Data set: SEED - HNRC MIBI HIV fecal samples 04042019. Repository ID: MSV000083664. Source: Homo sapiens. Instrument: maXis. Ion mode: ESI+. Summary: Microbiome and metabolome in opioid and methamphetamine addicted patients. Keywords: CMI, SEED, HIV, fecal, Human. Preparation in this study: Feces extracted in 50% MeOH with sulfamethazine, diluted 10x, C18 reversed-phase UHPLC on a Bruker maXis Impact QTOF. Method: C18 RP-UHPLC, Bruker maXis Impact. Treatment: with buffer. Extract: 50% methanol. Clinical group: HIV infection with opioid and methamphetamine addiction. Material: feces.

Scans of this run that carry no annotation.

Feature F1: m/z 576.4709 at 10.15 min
++++ [over 60%]: 576.4697 | ++ [5 to 25%]: 334.2426 | + [up to 5%]: 133.0858 177.1120 282.2816 335.2475 348.2523 349.2643 519.4570 520.4493 573.5013 574.5205

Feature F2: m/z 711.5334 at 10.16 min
++++ [over 60%]: 711.5323 | + [up to 5%]: 184.8911 242.8503 269.2547 278.2290 307.2807 313.2782 356.2289 414.3080 454.3019 598.4545 599.4570 673.4796 709.1773

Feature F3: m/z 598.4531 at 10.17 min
++++ [over 60%]: 598.4537 | +++ [25 to 60%]: 356.2236 | ++ [5 to 25%]: 357.2267 358.2259 370.2407 578.5954 579.5921 | + [up to 5%]: 196.8661 558.0266

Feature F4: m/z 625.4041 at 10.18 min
++++ [over 60%]: 622.0399 | ++ [5 to 25%]: 540.0169 623.0427 625.4036

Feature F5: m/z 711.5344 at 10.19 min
++++ [over 60%]: 711.5356 | +++ [25 to 60%]: 598.4515 | ++ [5 to 25%]: 89.0601 133.0879 226.9529 269.2529 356.2299 359.0325 414.3081 415.3116 599.4572 708.1862 | + [up to 5%]: 321.2523

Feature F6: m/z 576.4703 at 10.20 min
++++ [over 60%]: 576.4703 | ++ [5 to 25%]: 334.2408 | + [up to 5%]: 335.2415 348.2574 352.2530 519.4521

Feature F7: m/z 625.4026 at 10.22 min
++++ [over 60%]: 622.0395 | +++ [25 to 60%]: 623.0421 625.4047 | ++ [5 to 25%]: 540.0161 | + [up to 5%]: 478.0019

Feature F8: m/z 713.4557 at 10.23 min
++++ [over 60%]: 713.4556 | +++ [25 to 60%]: 414.3065 | ++ [5 to 25%]: 321.2637 339.2737 415.3110 710.5454 711.5414 | + [up to 5%]: 158.0820 175.1501 211.1553 215.1827 229.1619 243.1772 598.4479

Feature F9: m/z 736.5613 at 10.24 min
++++ [over 60%]: 736.5613 | + [up to 5%]: 90.9778 303.1893 454.2929 598.4529 661.5316 699.5118 718.5559 733.4576 733.5323 734.5463

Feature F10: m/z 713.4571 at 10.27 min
++++ [over 60%]: 713.4575 | ++ [5 to 25%]: 414.3074 673.4919 674.4897 | + [up to 5%]: 201.1672 321.2568 339.2735 415.3092 598.4517 652.5100 675.4935 710.5460 711.4998 711.5470

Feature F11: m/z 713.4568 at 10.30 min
++++ [over 60%]: 713.4561 | ++ [5 to 25%]: 414.3057 485.3669 674.5040 | + [up to 5%]: 237.0815 339.2761 340.2820 415.3163 486.3708 673.4938 683.5093 710.1801 710.5524 711.5582

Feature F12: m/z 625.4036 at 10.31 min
++++ [over 60%]: 622.0395 | +++ [25 to 60%]: 625.4039 | ++ [5 to 25%]: 540.0147 623.0424 | + [up to 5%]: 393.9778 478.0013

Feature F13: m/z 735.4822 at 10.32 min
++++ [over 60%]: 699.5060 | +++ [25 to 60%]: 700.5088 | ++ [5 to 25%]: 80.9487 419.2639 677.5203 678.5317 701.5128 735.4857

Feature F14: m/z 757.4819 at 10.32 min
++++ [over 60%]: 699.5056 757.4843 | +++ [25 to 60%]: 700.5094 | ++ [5 to 25%]: 419.2604 677.5228 701.5049 | + [up to 5%]: 754.9891 755.4965

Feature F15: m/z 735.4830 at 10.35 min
++++ [over 60%]: 699.5045 | +++ [25 to 60%]: 700.5090 | ++ [5 to 25%]: 80.9486 419.2584 677.5203 678.5237 701.5155 | + [up to 5%]: 735.4784

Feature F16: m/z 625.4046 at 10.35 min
++++ [over 60%]: 622.0393 | +++ [25 to 60%]: 625.4033 | ++ [5 to 25%]: 540.0164 623.0429 | + [up to 5%]: 477.9989

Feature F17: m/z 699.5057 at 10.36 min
++++ [over 60%]: 699.5059 | +++ [25 to 60%]: 419.2588 | ++ [5 to 25%]: 345.2432 420.2617 612.4679 697.1410 697.4833 | + [up to 5%]: 281.0556 325.2216 355.0792 356.0714 401.2473 417.2405 696.8160

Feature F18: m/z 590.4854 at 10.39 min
++++ [over 60%]: 590.4867 | ++ [5 to 25%]: 348.2589 587.5571 | + [up to 5%]: 349.2599 361.2371 366.2700 533.4567 587.4937 588.3681 588.4797 588.5643

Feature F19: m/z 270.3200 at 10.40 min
++++ [over 60%]: 270.3199 | +++ [25 to 60%]: 186.2245 | ++ [5 to 25%]: 102.1285 184.2072 187.2252 254.2507

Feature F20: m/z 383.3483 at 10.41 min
++++ [over 60%]: 383.3485 | +++ [25 to 60%]: 187.1261 | ++ [5 to 25%]: 368.3235 | + [up to 5%]: 174.1168 186.1167 188.1288 213.1416

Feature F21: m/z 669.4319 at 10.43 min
++++ [over 60%]: 669.4296 | +++ [25 to 60%]: 612.4670 | ++ [5 to 25%]: 370.2415 613.4716 | + [up to 5%]: 323.2738 341.2903 614.4742 666.6265 667.4664 667.8038

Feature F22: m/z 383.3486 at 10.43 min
++++ [over 60%]: 383.3481 | +++ [25 to 60%]: 187.1259 | ++ [5 to 25%]: 172.1060 173.1099 188.1323 | + [up to 5%]: 368.3275

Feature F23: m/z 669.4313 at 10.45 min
++++ [over 60%]: 669.4317 | ++ [5 to 25%]: 370.2388 612.4672 613.4722 667.7939 | + [up to 5%]: 216.9258 341.2926 417.3284 614.4731 666.6247 667.4724 667.6313

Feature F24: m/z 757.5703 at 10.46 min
++++ [over 60%]: 757.5732 | ++ [5 to 25%]: 699.5021 700.5136 | + [up to 5%]: 226.9581 310.2875 419.2619 420.2653 590.4865 591.4923 701.5214 702.5234 726.5163

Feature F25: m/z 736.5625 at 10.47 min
++++ [over 60%]: 699.5045 | +++ [25 to 60%]: 700.5076 733.5682 | ++ [5 to 25%]: 419.2574 673.4915 674.4921 677.5223 679.5327 701.5153 702.5218 734.5757 736.5588 | + [up to 5%]: 80.9492 678.5271

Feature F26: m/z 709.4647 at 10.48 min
++++ [over 60%]: 673.4878 | +++ [25 to 60%]: 674.4978 | ++ [5 to 25%]: 309.2831 651.5062 652.5045 675.4933 707.1807

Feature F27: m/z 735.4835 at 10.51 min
++++ [over 60%]: 699.5049 | +++ [25 to 60%]: 700.5069 733.5712 | ++ [5 to 25%]: 419.2623 673.4890 674.4927 677.5193 678.5279 701.5123 | + [up to 5%]: 733.5055

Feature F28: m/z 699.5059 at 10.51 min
++++ [over 60%]: 699.5058 | +++ [25 to 60%]: 414.3069 | ++ [5 to 25%]: 76.0401 215.1831 252.1612 339.2722 341.2896 355.0768 415.3044 416.3238 417.2449 417.3267 419.2570 661.4832

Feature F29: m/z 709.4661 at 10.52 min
++++ [over 60%]: 673.4914 | +++ [25 to 60%]: 133.0869 309.2846 661.4916 674.4884 707.1768 | ++ [5 to 25%]: 233.1915 278.2303 310.2883 419.2611 651.5024 662.4917 675.4979 706.5448

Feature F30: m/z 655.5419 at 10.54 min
++++ [over 60%]: 309.2626 355.2679 | +++ [25 to 60%]: 245.1571 337.2592 356.2713 | ++ [5 to 25%]: 145.1034 147.1196 149.1363 201.1647 227.1474 259.1687 310.2670 319.2510 338.2621

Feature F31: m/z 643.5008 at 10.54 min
++++ [over 60%]: 643.5008 | ++ [5 to 25%]: 357.2849 358.2893 640.5186 641.5436 | + [up to 5%]: 147.1172 148.1223 233.1935 359.2923 405.2762 641.3895

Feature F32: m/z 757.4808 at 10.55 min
++++ [over 60%]: 757.4816 | +++ [25 to 60%]: 699.5018 | ++ [5 to 25%]: 700.5116 701.5189 725.5150 | + [up to 5%]: 355.2729 702.5132 713.4579 719.5255

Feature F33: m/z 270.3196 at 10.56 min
++++ [over 60%]: 270.3190 | +++ [25 to 60%]: 186.2245 | ++ [5 to 25%]: 254.2496 | + [up to 5%]: 102.1291 158.1967

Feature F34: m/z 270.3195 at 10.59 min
++++ [over 60%]: 270.3186 | +++ [25 to 60%]: 186.2253 | ++ [5 to 25%]: 85.1026 254.2525 | + [up to 5%]: 88.0765 268.2084

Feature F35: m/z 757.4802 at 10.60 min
++++ [over 60%]: 757.4833 | ++ [5 to 25%]: 699.5067 700.5087 701.5157 702.5200 725.5234 | + [up to 5%]: 216.9268 419.2630 527.4170 719.5353

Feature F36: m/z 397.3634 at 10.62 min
++++ [over 60%]: 187.1258 397.3644 | ++ [5 to 25%]: 174.1153 188.1270 382.3453 | + [up to 5%]: 200.1325 213.1400 383.3413

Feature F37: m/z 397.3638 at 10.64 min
++++ [over 60%]: 187.1256 397.3633 | ++ [5 to 25%]: 188.1296 199.1287 200.1323 382.3402 | + [up to 5%]: 90.9794 135.1170 186.1150 213.1460

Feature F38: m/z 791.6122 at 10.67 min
++++ [over 60%]: 791.6139 | ++ [5 to 25%]: 187.0394 | + [up to 5%]: 188.0422 216.9236 226.9536 233.1927 278.2223 566.1296 624.5785 713.4650 787.6390 788.5612 788.6105 789.6159

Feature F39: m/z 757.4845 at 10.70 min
++++ [over 60%]: 757.4835 | ++ [5 to 25%]: 216.9272 | + [up to 5%]: 206.8919 702.5248

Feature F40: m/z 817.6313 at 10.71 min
++++ [over 60%]: 817.6323 | + [up to 5%]: 90.9764 216.9269 760.5536 814.2370

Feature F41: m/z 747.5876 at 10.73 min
++++ [over 60%]: 747.5875 | + [up to 5%]: 216.9310 226.9582 493.3416 494.3297 687.5044 688.5181 689.5189 701.5219 744.5551

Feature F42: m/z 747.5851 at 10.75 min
++++ [over 60%]: 701.5226 747.5894 | +++ [25 to 60%]: 702.5284 | ++ [5 to 25%]: 669.4362 676.5032 687.5021 688.5124 689.5134 703.5316 | + [up to 5%]: 403.2666

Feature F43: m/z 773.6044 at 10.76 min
++++ [over 60%]: 773.6027 | ++ [5 to 25%]: 702.5207 | + [up to 5%]: 419.2540 493.3297 494.3248 675.4978 703.5337 734.4599 735.4560 770.5329 771.5536

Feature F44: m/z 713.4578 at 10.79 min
++++ [over 60%]: 713.4557 | +++ [25 to 60%]: 675.5062 | ++ [5 to 25%]: 80.9487 653.5213 676.5073 | + [up to 5%]: 82.9459 413.2061 419.2592 654.5282 655.5298 677.5118 678.5231 710.1871 711.4708

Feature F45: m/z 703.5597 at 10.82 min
++++ [over 60%]: 701.5189 | +++ [25 to 60%]: 419.2577 703.5577 | ++ [5 to 25%]: 327.2323 355.0755 420.2663

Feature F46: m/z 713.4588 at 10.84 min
++++ [over 60%]: 713.4556 | +++ [25 to 60%]: 675.5030 | ++ [5 to 25%]: 80.9490 653.5187 676.5087 | + [up to 5%]: 82.9463 413.2123 419.2591 420.2697 431.2214 654.5265 677.5134 711.4379 711.4871

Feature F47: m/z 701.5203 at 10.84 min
++++ [over 60%]: 701.5179 | +++ [25 to 60%]: 419.2602 | ++ [5 to 25%]: 420.2620 | + [up to 5%]: 223.0712 327.2292 341.0245 421.2668 467.3177

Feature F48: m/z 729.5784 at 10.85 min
++++ [over 60%]: 685.4454 | +++ [25 to 60%]: 686.4498 729.5770 | ++ [5 to 25%]: 687.4539

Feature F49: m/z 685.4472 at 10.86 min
++++ [over 60%]: 685.4464 | + [up to 5%]: 685.5442

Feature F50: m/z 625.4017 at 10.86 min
++++ [over 60%]: 622.0393 625.4019 | +++ [25 to 60%]: 623.0413 | ++ [5 to 25%]: 540.0166 | + [up to 5%]: 558.0275

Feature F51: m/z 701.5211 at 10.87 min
++++ [over 60%]: 701.5197 | +++ [25 to 60%]: 419.2592 | ++ [5 to 25%]: 355.0750 420.2626 | + [up to 5%]: 299.0645 327.2327 341.0271 356.0807 359.0320 401.2511 421.2696 699.4895

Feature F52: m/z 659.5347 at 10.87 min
++++ [over 60%]: 659.5317 | +++ [25 to 60%]: 495.2736 | ++ [5 to 25%]: 357.2862 405.2676 439.2124 496.2729 551.3409 607.3980 | + [up to 5%]: 247.1716 406.2749 440.2115 552.3418 608.4037

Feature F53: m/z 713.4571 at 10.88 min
++++ [over 60%]: 713.4551 | ++ [5 to 25%]: 675.5037 | + [up to 5%]: 419.2610 653.5211 676.5023 677.5040 687.4916 688.4890 711.1810 711.4587

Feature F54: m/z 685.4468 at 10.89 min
++++ [over 60%]: 685.4465 | + [up to 5%]: 405.2687

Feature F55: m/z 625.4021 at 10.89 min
++++ [over 60%]: 622.0373 625.4023 | +++ [25 to 60%]: 623.0407 | ++ [5 to 25%]: 540.0128 | + [up to 5%]: 477.9976 558.0233

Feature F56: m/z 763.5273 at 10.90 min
++++ [over 60%]: 101.0723 701.5209 702.5259 | ++ [5 to 25%]: 419.2603 679.5413 680.5579 703.5307 760.4784 760.5676 761.4778 761.5951 | + [up to 5%]: 167.0705 759.5870

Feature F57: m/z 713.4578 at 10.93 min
++++ [over 60%]: 713.4544 | + [up to 5%]: 158.9664 206.8971 311.2989 312.2970 675.5044 711.1716 711.5639

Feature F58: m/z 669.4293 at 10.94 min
++++ [over 60%]: 669.4290 | + [up to 5%]: 158.9680 216.9259 218.9279 226.9492 287.2006 326.2281

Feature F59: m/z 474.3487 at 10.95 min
++++ [over 60%]: 474.3474 | ++ [5 to 25%]: 208.0470 | + [up to 5%]: 209.0512 471.3369

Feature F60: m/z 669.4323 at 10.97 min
++++ [over 60%]: 669.4299 | + [up to 5%]: 216.9233 416.3249 666.4885

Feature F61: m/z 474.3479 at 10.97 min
++++ [over 60%]: 474.3475 | ++ [5 to 25%]: 90.9782 208.0464 209.0576 471.3342

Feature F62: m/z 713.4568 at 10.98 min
++++ [over 60%]: 713.4566 | ++ [5 to 25%]: 460.2855 | + [up to 5%]: 206.8938 216.9261

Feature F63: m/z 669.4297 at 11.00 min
++++ [over 60%]: 669.4290 | ++ [5 to 25%]: 416.3204 | + [up to 5%]: 90.9783 95.0855 159.1179 189.1664 311.2980 323.2784 341.2881 342.2918 666.6425

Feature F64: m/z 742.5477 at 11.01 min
++++ [over 60%]: 742.5474 | +++ [25 to 60%]: 701.5202 | ++ [5 to 25%]: 460.2866 461.2888 702.5247 703.5283 | + [up to 5%]: 615.5020 679.5344 680.5524 683.5084 704.5403 740.1747 740.8400

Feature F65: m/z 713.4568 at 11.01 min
++++ [over 60%]: 713.4549 | ++ [5 to 25%]: 460.2879 | + [up to 5%]: 461.2904

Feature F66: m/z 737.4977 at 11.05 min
++++ [over 60%]: 701.5204 | +++ [25 to 60%]: 702.5207 | ++ [5 to 25%]: 679.5358 680.5433 689.5214 690.5286 703.5250 | + [up to 5%]: 541.4252

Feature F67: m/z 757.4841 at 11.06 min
++++ [over 60%]: 701.5201 757.4799 | ++ [5 to 25%]: 702.5257 | + [up to 5%]: 158.9647 754.6344 755.5325

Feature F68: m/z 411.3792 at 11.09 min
++++ [over 60%]: 411.3786 | +++ [25 to 60%]: 187.1249 | ++ [5 to 25%]: 199.1235 396.3596

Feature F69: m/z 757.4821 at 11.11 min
++++ [over 60%]: 757.4797 | ++ [5 to 25%]: 689.5145 690.5210 701.5200 | + [up to 5%]: 80.9482 216.9252 419.2600 702.5104 703.5411

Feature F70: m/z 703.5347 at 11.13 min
++++ [over 60%]: 703.5359 | ++ [5 to 25%]: 341.0209 355.0756 359.0323 419.2591 700.4879 701.5236 | + [up to 5%]: 90.9792 223.0649 277.2219 429.1183 625.4078

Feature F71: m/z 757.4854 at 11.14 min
++++ [over 60%]: 757.4843 | ++ [5 to 25%]: 689.5216 703.5294 | + [up to 5%]: 226.9534 690.5308 701.5212 704.5321

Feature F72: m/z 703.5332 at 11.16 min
++++ [over 60%]: 703.5344 | ++ [5 to 25%]: 223.0716 285.0160 341.0211 355.0742 371.1055 419.2634 625.4062 700.9913 | + [up to 5%]: 299.0607 300.0653 701.5056

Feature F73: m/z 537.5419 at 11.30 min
++++ [over 60%]: 282.2822 | ++ [5 to 25%]: 281.2980 283.2853 299.3092 | + [up to 5%]: 300.3137

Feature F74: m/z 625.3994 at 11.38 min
++++ [over 60%]: 622.0358 625.4002 | ++ [5 to 25%]: 540.0130 623.0393 | + [up to 5%]: 475.9918 477.9972

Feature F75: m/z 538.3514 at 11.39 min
++++ [over 60%]: 282.2819 | +++ [25 to 60%]: 538.3506 | ++ [5 to 25%]: 281.2976 283.2860 299.3087 300.3135

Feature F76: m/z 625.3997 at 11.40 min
++++ [over 60%]: 622.0363 625.3996 | ++ [5 to 25%]: 540.0089 623.0389 | + [up to 5%]: 393.9757 477.9932 558.0229

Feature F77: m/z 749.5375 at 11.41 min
++++ [over 60%]: 703.5316 | +++ [25 to 60%]: 704.5350 | ++ [5 to 25%]: 419.2563 705.5393

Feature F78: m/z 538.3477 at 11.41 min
++++ [over 60%]: 282.2824 538.3500 | ++ [5 to 25%]: 281.2981 283.2860 299.3095 300.3134 | + [up to 5%]: 284.2883

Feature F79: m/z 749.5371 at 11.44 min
++++ [over 60%]: 703.5325 | +++ [25 to 60%]: 704.5348 | ++ [5 to 25%]: 419.2589 705.5382

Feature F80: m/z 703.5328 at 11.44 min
++++ [over 60%]: 703.5339 | +++ [25 to 60%]: 419.2593 | ++ [5 to 25%]: 355.0721 420.2653 | + [up to 5%]: 223.0637 281.0535 329.2407 356.0720 429.0873 625.3979

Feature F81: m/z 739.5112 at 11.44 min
++++ [over 60%]: 703.5312 | +++ [25 to 60%]: 704.5392 | ++ [5 to 25%]: 80.9481 419.2625 669.4232 670.4283 681.5552 682.5569 705.5394 739.5067 | + [up to 5%]: 683.5595

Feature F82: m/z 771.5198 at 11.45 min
++++ [over 60%]: 703.5314 | +++ [25 to 60%]: 704.5350 | ++ [5 to 25%]: 419.2602 705.5341 771.5222

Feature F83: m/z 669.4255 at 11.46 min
++++ [over 60%]: 669.4273 | + [up to 5%]: 669.2965 669.5340

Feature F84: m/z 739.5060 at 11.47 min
++++ [over 60%]: 703.5338 | +++ [25 to 60%]: 681.5574 704.5398 | ++ [5 to 25%]: 80.9467 82.9460 419.2582 669.4294 682.5521 705.5427 737.5269 739.4954 | + [up to 5%]: 670.4200 683.5552 706.5432

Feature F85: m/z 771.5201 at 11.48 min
++++ [over 60%]: 703.5320 | +++ [25 to 60%]: 704.5357 | ++ [5 to 25%]: 419.2574 705.5401 771.5259

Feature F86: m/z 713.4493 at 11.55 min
++++ [over 60%]: 713.4527 | ++ [5 to 25%]: 643.5303 | + [up to 5%]: 226.9546 355.0710 644.5334 710.7455

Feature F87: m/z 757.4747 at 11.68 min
++++ [over 60%]: 757.4767 | + [up to 5%]: 277.2189

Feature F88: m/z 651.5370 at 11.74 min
++++ [over 60%]: 651.5330 | +++ [25 to 60%]: 287.1968 | ++ [5 to 25%]: 288.2018 581.3650 648.4244 649.4231

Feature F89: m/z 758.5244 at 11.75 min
++++ [over 60%]: 758.5231 | ++ [5 to 25%]: 158.9672 226.9479

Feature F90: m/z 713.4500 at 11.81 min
++++ [over 60%]: 713.4475 | + [up to 5%]: 233.1937 277.2165 581.3768

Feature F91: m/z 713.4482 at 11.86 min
++++ [over 60%]: 713.4460 | + [up to 5%]: 90.9755 226.9559 233.1892 711.1561
